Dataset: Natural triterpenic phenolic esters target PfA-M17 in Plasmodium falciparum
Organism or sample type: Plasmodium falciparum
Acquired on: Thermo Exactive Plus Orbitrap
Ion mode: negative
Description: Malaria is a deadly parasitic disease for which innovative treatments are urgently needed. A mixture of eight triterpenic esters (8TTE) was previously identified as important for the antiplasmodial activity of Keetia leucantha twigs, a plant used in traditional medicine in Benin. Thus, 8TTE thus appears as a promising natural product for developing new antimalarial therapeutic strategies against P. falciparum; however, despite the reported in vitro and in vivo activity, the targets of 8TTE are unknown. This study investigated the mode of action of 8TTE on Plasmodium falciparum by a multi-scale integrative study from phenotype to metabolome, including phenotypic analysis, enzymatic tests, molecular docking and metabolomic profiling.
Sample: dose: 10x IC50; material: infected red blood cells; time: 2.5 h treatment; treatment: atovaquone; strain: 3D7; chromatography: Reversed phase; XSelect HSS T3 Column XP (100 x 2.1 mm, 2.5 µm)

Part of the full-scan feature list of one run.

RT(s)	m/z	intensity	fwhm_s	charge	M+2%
744	261.055	9.1e5	6	1	-
746	182.046	3.9e6	2	-	-
746	236.023	7.5e5	5	-	-
747	302.099	2.3e6	5	1	-
747	123.033	1.4e6	5	1	-
747	141.056	1.3e6	14	1	-
747	264.049	6.7e5	6	1	-
747	191.088	6.6e5	9	1	-
748	191.089	7.1e5	12	1	-
750	273.095	5.5e5	15	1	-
751	160.025	2.9e6	5	-	-
752	226.145	1.5e6	53	1	-
752	177.023	6.0e5	6	-	-
753	174.041	1.7e6	2	-	-
753	152.072	8.0e5	6	1	-
753	191.096	6.4e5	13	1	-
754	341.244	6.4e5	47	-	-
755	174.041	2.2e6	4	1	-
755	160.025	3.8e6	10	1	1
755	236.023	9.0e5	5	1	-
755	362.121	5.6e5	5	1	-
758	217.003	9.5e5	47	1	-
758	343.076	8.2e5	6	-	-
758	523.153	7.5e5	4	1	-
759	145.050	6.4e5	8	-	-
762	177.077	3.1e6	47	-	-
762	159.066	9.0e5	42	1	-
763	200.165	3.6e6	23	1	-
764	257.078	5.8e5	5	1	-
764	440.251	5.8e5	6	1	-
766	200.165	3.7e6	3	-	-
766	243.062	1.9e6	5	1	-
766	359.255	1.4e6	28	1	-
766	335.211	7.2e5	21	1	32
766	245.114	1.6e6	5	1	-
766	227.104	5.7e5	5	1	-
768	145.014	2.3e6	2	-	-
770	261.055	9.1e5	5	1	-
771	232.046	1.3e6	5	1	-
771	313.018	5.8e5	5	1	-
772	376.136	2.5e6	6	1	2
772	218.067	2.0e6	5	1	-
772	166.996	1.2e6	6	1	-
772	245.078	1.9e6	5	1	-
773	259.130	6.5e5	6	1	-
775	147.066	9.0e5	14	1	-
776	316.115	1.0e6	5	1	-
776	244.192	3.3e6	13	1	-
776	115.040	7.0e5	12	-	-
777	261.134	2.6e6	15	-	-
777	145.087	2.3e6	10	1	-
777	117.056	1.6e6	10	1	-
777	143.071	1.2e6	8	1	-
777	256.192	1.0e6	10	1	-
777	157.050	6.9e5	6	1	-
778	246.062	7.2e5	3	1	-
778	200.056	6.0e5	4	1	-
781	306.066	3.9e6	7	2	-
782	917.220	4.3e6	5	2	-
782	275.088	1.4e6	7	1	-
785	633.126	1.0e6	12	-	-
786	141.017	4.1e6	5	-	-
786	169.048	3.3e6	3	-	-
786	202.108	1.5e6	5	-	-
786	265.083	1.5e6	2	1	-
787	417.199	1.6e6	6	1	-
788	554.123	2.0e6	5	1	7
788	265.083	2.0e6	3	1	-
788	177.077	1.7e6	33	-	-
788	233.103	4.3e6	16	-	-
788	218.139	3.0e6	24	-	-
788	143.071	2.3e6	7	1	-
788	261.134	1.9e6	18	-	-
788	197.079	1.3e6	15	1	-
788	262.129	1.0e6	13	1	-
788	200.165	1.0e6	31	-	-
788	145.050	9.4e5	8	1	-
788	141.092	8.1e5	34	-	-
788	187.097	7.6e5	6	1	-
788	263.150	6.3e5	24	1	-
788	219.087	6.3e5	26	-	-
788	260.150	5.3e5	31	-	-
790	289.221	7.2e5	5	-	-
790	173.082	3.8e6	27	-	-
790	141.017	3.7e6	14	-	-
790	159.066	3.3e6	9	1	-
790	202.108	2.0e6	9	-	-
790	276.198	9.5e5	18	1	-
790	158.082	9.2e5	6	-	-
790	232.119	7.8e5	31	-	-
790	112.986	7.3e5	9	-	-
790	290.161	6.7e5	12	1	-
791	238.085	6.4e5	10	-	-
791	473.135	7.1e5	6	1	-
792	260.133	9.6e5	6	-	-
792	288.218	4.8e6	12	1	-
792	382.100	3.0e6	5	1	-
792	129.019	2.9e6	3	-	-
792	192.096	1.6e6	8	-	-
793	258.207	2.7e6	9	1	-
793	205.035	1.0e6	5	1	-
794	174.956	1.8e6	11	-	-
794	364.082	5.5e5	5	1	-
794	129.019	3.3e6	4	1	-
794	161.082	2.4e6	5	-	-
795	417.163	1.3e6	6	1	-
797	215.184	1.6e6	4	-	-
797	173.009	1.2e6	8	1	-
798	373.173	8.4e5	5	1	-
798	316.151	7.0e5	5	1	-
800	190.055	2.6e6	2	-	-
801	161.082	4.1e6	8	1	-
801	115.004	3.8e6	2	1	-
801	402.011	4.3e6	5	1	2
802	190.055	3.4e6	2	1	4
802	174.956	4.4e6	7	-	-
802	231.014	2.7e6	3	1	-
803	141.017	3.0e6	14	-	-
803	143.071	2.9e6	4	-	-
804	386.016	8.6e5	5	1	-
805	143.071	3.5e6	6	1	-
805	233.103	2.6e6	8	-	-
805	290.214	2.2e6	14	1	5
805	390.115	5.7e5	7	-	-
805	443.124	1.2e6	5	1	4
805	336.051	5.4e5	5	1	-
807	242.212	2.6e6	13	1	-
807	228.160	7.9e5	13	-	-
808	131.071	2.5e6	4	-	-
809	304.176	1.3e6	31	-	-
809	248.023	7.0e5	5	1	-
809	280.132	8.3e5	16	-	-
810	244.155	2.2e6	27	1	-
810	435.119	1.3e6	5	1	4
810	274.166	1.3e6	21	1	-
811	230.176	1.2e6	20	-	-
812	214.181	5.3e6	5	-	-
812	131.071	4.0e6	3	1	-
812	244.155	2.2e6	4	-	-
812	429.020	9.8e5	5	1	-
812	156.103	5.3e5	86	-	-
812	218.139	2.5e6	5	-	-
812	376.082	7.4e5	5	-	-
813	131.071	3.8e6	4	1	-
813	443.124	1.1e6	5	-	-
813	246.017	6.6e5	6	1	-
813	399.010	1.9e6	4	1	-
813	630.274	5.2e5	5	1	-
814	461.010	7.9e5	4	-	-
814	360.971	5.3e5	3	-	-
814	524.981	3.1e6	3	1	-
814	232.155	1.9e6	8	-	-
814	202.036	1.4e6	5	1	-
814	377.012	5.5e5	3	-	-
814	206.967	5.2e5	3	-	-
815	604.070	4.6e6	4	1	-
815	210.982	1.5e6	3	-	-
815	678.984	8.8e5	3	-	-
815	303.083	7.9e5	5	1	-
815	284.911	6.4e5	3	-	-
815	437.167	5.6e5	4	1	-
816	274.981	3.0e6	4	1	-
816	308.978	1.3e6	4	-	-
816	377.085	1.0e6	4	1	-
816	418.039	7.2e5	3	-	-
816	751.040	7.1e5	3	1	-
816	544.963	9.8e5	3	-	-
816	780.033	7.9e5	4	1	-
816	374.878	7.3e5	10	-	-
816	546.943	5.1e5	5	-	-
817	741.011	4.1e6	6	1	8
817	690.916	2.4e6	4	1	6
817	712.877	7.9e5	4	-	-
817	484.942	5.7e5	4	-	-
817	359.002	1.2e6	5	1	-
817	916.975	1.0e6	5	1	17
817	141.092	7.8e5	3	-	-
817	866.880	5.8e5	3	-	-
818	536.913	4.7e6	5	1	5
818	484.062	2.3e6	5	1	-
818	175.019	1.4e6	3	-	-
818	290.967	1.3e6	6	1	-
818	174.972	1.3e6	5	-	-
818	354.983	1.2e6	4	-	-
818	809.912	8.1e5	4	-	-
818	526.861	5.7e5	2	-	-
818	784.864	5.4e5	3	-	-
818	302.045	7.6e5	9	-	-
818	985.875	6.8e5	4	-	-
818	897.894	6.8e5	5	1	-
819	649.997	1.5e6	6	1	7
819	466.931	7.6e5	5	-	-
819	791.332	6.3e5	7	-	-
820	168.991	4.1e6	6	1	-
820	127.584	2.2e6	11	-	-
820	703.350	8.1e5	6	-	-
820	855.405	7.8e5	9	-	-
820	651.411	7.7e5	6	-	-
820	915.357	7.3e5	9	-	-
820	154.998	7.0e5	3	-	-
820	493.063	6.8e5	5	-	-
820	790.830	5.4e6	8	1	-
820	344.955	2.7e6	5	1	-
820	111.009	1.4e6	4	-	-
820	966.793	1.3e6	6	1	-
820	480.042	7.9e5	5	-	-
820	943.387	7.5e5	7	-	-
820	898.923	6.6e5	6	-	-
820	986.904	5.5e5	6	2	-
821	200.953	1.7e6	6	-	-
821	189.076	5.4e5	6	-	-
821	201.412	2.1e6	10	-	-
821	898.422	1.8e6	6	1	-
821	703.851	1.7e6	10	1	-
821	174.893	1.6e6	5	-	-
821	174.975	1.5e6	2	-	-
821	810.440	1.4e6	5	1	-
821	827.375	1.1e6	9	1	-
821	154.998	9.9e5	5	-	-
821	729.304	7.3e5	9	1	-
821	228.051	7.1e5	6	1	-
821	259.057	6.9e5	4	-	-
821	304.078	5.4e5	5	-	-
821	520.918	5.2e5	5	-	-
822	742.068	3.7e6	6	1	7
822	614.866	3.5e6	9	1	-
822	350.930	2.1e6	5	-	-
822	918.031	2.0e6	7	1	11
822	358.906	1.8e6	11	-	-
822	302.533	1.4e6	6	2	-
822	986.403	1.4e6	5	1	-
822	782.038	1.1e6	7	1	-
822	553.340	1.1e6	11	-	-
822	320.978	1.1e6	6	-	-
822	348.973	1.1e6	7	1	39
822	641.322	1.0e6	9	1	-
822	526.868	9.9e5	10	-	-
822	526.864	9.7e5	9	-	-
822	465.358	8.2e5	11	-	-
822	739.393	7.9e5	11	1	-
822	350.936	7.1e5	10	-	-
822	534.870	6.5e5	11	-	-
822	767.424	5.5e5	9	-	-
822	141.092	8.3e5	3	-	-
822	174.627	6.9e5	8	-	-
823	579.796	1.1e6	12	-	-
823	496.942	8.1e5	6	-	-
823	755.759	7.1e5	11	-	-
824	350.932	1.8e6	11	-	-
824	232.155	1.7e6	3	-	-
824	174.978	9.1e5	4	-	-
824	526.905	6.4e5	11	-	-
824	224.023	6.5e5	6	-	-
825	200.953	1.7e6	9	-	-
825	403.832	2.3e6	28	-	-
825	174.894	8.7e5	3	-	-
825	209.058	6.2e5	11	-	-
825	337.104	5.7e5	5	1	-
826	133.014	1.1e6	11	-	-
826	141.092	8.4e5	82	-	-
826	174.940	6.4e5	3	-	-
826	422.026	6.0e5	9	1	-
826	324.051	5.2e5	5	-	-
828	173.082	5.1e6	4	-	-
828	289.068	1.4e6	11	-	-
828	548.866	8.8e5	18	-	-
828	465.031	8.5e5	4	1	-
828	159.066	3.0e6	6	1	-
829	338.989	3.1e6	6	1	32
829	514.952	2.0e6	6	1	-
829	414.044	5.4e5	3	-	-
829	268.132	2.2e6	11	1	34
829	130.944	5.3e5	71	-	-
830	264.942	2.5e6	2	-	-
830	518.903	1.0e6	5	-	-
830	663.086	8.2e5	5	1	-
830	271.057	5.3e5	6	-	-
830	588.075	5.2e5	5	1	-
831	442.017	4.1e6	5	1	-
831	578.959	1.8e6	5	1	4
831	617.981	1.4e6	5	1	-
831	479.047	7.6e5	5	1	-
832	303.083	3.5e6	6	1	-
832	273.073	1.3e6	8	1	-
832	176.926	8.2e5	3	-	-
832	274.057	6.8e5	5	-	-
833	401.050	2.1e6	4	1	-
833	352.900	1.4e6	6	-	-
833	528.864	7.3e5	6	-	-
833	176.935	2.4e6	6	-	-
834	270.976	7.5e5	6	-	-
834	624.852	1.9e6	5	-	-
834	140.967	1.8e6	5	-	-
834	145.087	1.7e6	3	-	-
834	370.891	1.2e6	4	-	-
834	203.056	6.5e5	6	-	-
834	195.927	5.8e5	5	-	-
835	111.081	4.1e6	5	-	-
835	174.085	4.0e6	3	-	-
835	155.071	2.2e6	3	-	-
835	174.940	5.9e5	4	-	-
835	406.244	6.3e5	7	1	-
836	347.171	2.2e6	5	1	-
836	196.976	7.4e5	5	-	-
837	131.071	1.9e6	10	1	-
837	214.181	3.7e6	8	-	-
837	136.077	8.7e5	8	1	-
838	111.081	4.7e6	17	1	-
838	174.952	3.2e6	5	-	-
838	174.960	2.7e6	11	-	-
838	558.064	7.0e5	6	1	-
838	208.061	6.6e5	5	1	-
838	598.051	1.7e6	6	1	-
838	350.911	7.2e5	6	-	-
838	350.932	6.9e5	13	-	-
838	350.909	6.7e5	11	-	-
838	174.973	5.2e5	8	-	-
839	422.087	4.9e6	6	1	5
839	175.097	2.4e6	2	-	-
839	141.056	1.1e6	6	1	-
839	174.953	3.4e6	4	-	-
839	218.139	2.4e6	19	-	-
840	127.076	9.1e5	8	1	-
841	174.960	2.3e6	9	-	-
842	156.074	3.3e6	14	1	-
842	136.077	9.5e5	7	-	-
842	145.087	3.1e6	8	-	-
842	372.902	1.2e6	12	-	-
842	280.132	8.8e5	13	-	-
843	299.234	6.2e5	9	1	-
843	161.082	2.5e6	7	1	-
843	248.023	1.9e6	5	1	4
844	391.310	1.8e6	8	1	32
845	415.354	4.8e6	9	1	3
845	218.139	3.3e6	6	-	-
845	355.260	2.2e6	11	1	2
846	302.234	4.2e6	9	-	-
846	777.950	1.9e6	6	1	6
847	853.051	8.0e5	5	1	-
848	704.018	7.4e5	5	1	-
848	427.019	6.2e5	6	-	-
848	452.952	3.8e6	6	1	3
848	303.237	7.6e5	8	-	-
849	378.098	1.7e6	5	1	7
849	628.916	8.2e5	6	-	-
850	303.083	8.7e5	5	1	103
850	306.048	1.1e6	2	-	-
850	377.135	6.7e5	5	1	-
851	401.015	9.7e5	5	1	-
852	218.140	3.6e6	18	1	-
852	182.988	1.8e6	5	-	-
852	226.996	9.5e5	6	-	-
853	664.118	7.3e5	5	1	-
854	174.960	1.2e6	11	-	-
854	481.009	1.2e6	5	1	-
854	158.118	1.6e6	21	1	-
854	174.953	9.9e5	6	-	-
854	246.171	7.0e5	47	-	-
855	268.192	6.9e5	11	1	-
855	572.080	5.2e5	6	1	-
856	341.039	2.2e6	6	1	-
856	200.129	5.9e5	12	-	-
857	182.988	3.3e6	5	-	-
857	260.150	1.3e6	22	1	-
857	196.938	1.2e6	72	-	-
858	232.155	4.2e6	10	-	-
858	362.617	6.7e5	6	2	-
858	212.981	5.9e5	5	-	-
859	284.223	1.5e6	7	1	-
860	191.092	5.0e6	19	-	-
860	410.027	1.2e6	6	1	-
860	464.098	6.0e5	6	1	-
860	457.603	5.8e5	6	2	-
861	302.052	1.2e6	2	-	-
861	224.056	7.1e5	5	-	-
861	158.082	6.4e5	6	-	-
861	174.960	9.6e5	6	-	-
862	182.988	4.2e6	7	1	-
862	496.026	2.1e6	5	1	-
862	302.052	1.7e6	3	1	-
862	272.223	8.4e5	7	-	-
863	462.067	9.9e5	6	1	-
863	280.132	8.7e5	12	-	-
864	112.986	5.8e5	27	-	-
865	286.239	3.6e6	7	1	-
865	172.098	2.8e6	3	-	-
865	243.010	7.3e5	27	-	-
865	304.177	2.3e6	9	1	-
865	215.176	1.3e6	10	1	-
866	174.960	7.8e5	5	-	-
868	481.009	1.3e6	5	1	5
868	611.097	5.2e5	4	1	-
868	129.056	1.9e6	6	1	-
868	718.305	5.4e5	6	1	-
869	173.082	4.2e6	15	-	-
869	217.072	3.0e6	2	-	-
869	329.281	1.4e6	11	1	-
869	169.048	8.0e5	45	-	-
870	369.590	1.0e6	5	2	-
872	217.072	5.0e6	2	1	2
